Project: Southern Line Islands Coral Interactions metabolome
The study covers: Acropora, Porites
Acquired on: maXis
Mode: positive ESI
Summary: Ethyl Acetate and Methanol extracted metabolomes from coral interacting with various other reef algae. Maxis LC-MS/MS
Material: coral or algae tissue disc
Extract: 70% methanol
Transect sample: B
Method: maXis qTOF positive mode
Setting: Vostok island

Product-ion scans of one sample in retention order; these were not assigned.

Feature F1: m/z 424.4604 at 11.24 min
strong (>30%): 422.164 337.239 321.256 296.332 256.266 249.183 228.231 225.151 215.211 177.159 172.172 151.112 139.079 137.131

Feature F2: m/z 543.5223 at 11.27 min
strong (>30%): 541.492 541.480 540.411 389.317 389.262 361.196 317.209 291.151 277.127 235.138 226.953 208.091 197.084 134.999

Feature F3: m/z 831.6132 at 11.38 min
strong (>30%): 827.697 570.862 508.575 486.374 446.864 420.910 410.451 355.158 354.899 255.083 226.983 226.952 171.194 158.962

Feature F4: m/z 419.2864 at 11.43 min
strong (>30%): 417.377 417.285 404.203 362.278 362.248 359.258 335.170 317.213 261.143 217.049 192.106 179.063 161.130 158.972

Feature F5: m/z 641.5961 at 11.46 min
strong (>30%): 639.679 639.553 639.441 391.125 371.155 357.252 289.210 258.281 235.126 230.042 226.954 224.110 158.962 116.074

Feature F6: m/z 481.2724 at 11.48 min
strong (>30%): 481.273 449.242 331.214 254.281 137.134 95.086
medium (5-30%): 479.289 465.487 451.225 297.213 194.089 156.970 149.137 123.044

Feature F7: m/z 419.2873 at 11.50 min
strong (>30%): 417.293 417.257 374.226 357.243 328.146 307.223 305.203 290.217 276.138 235.182 205.124 205.094 167.138 122.103

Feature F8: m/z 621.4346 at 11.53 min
strong (>30%): 619.498 520.584 267.124 226.951
medium (5-30%): 619.372 590.400 585.863 585.391 482.278 376.330 296.283 293.167 257.224 175.156

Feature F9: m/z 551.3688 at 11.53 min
strong (>30%): 549.348 548.561 548.345 481.317 481.268 419.298 287.180 283.329 282.313 279.205 279.116 226.253 195.097 169.031

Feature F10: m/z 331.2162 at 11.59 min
strong (>30%): 303.164 289.101 285.162 275.159 264.767 232.136 227.144 207.873 186.092 183.042 132.988 125.023 108.079 103.958

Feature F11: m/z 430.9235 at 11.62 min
strong (>30%): 158.964
medium (5-30%): 429.396 429.250 428.255 373.242 347.896 293.128 278.172 226.977 226.952 218.056 176.976 150.987 125.097

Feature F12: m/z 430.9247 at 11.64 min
strong (>30%): 429.293 158.966
medium (5-30%): 429.320 329.178 315.193 303.141 293.202 291.164 267.114 226.950 189.095 177.096 95.091 90.972
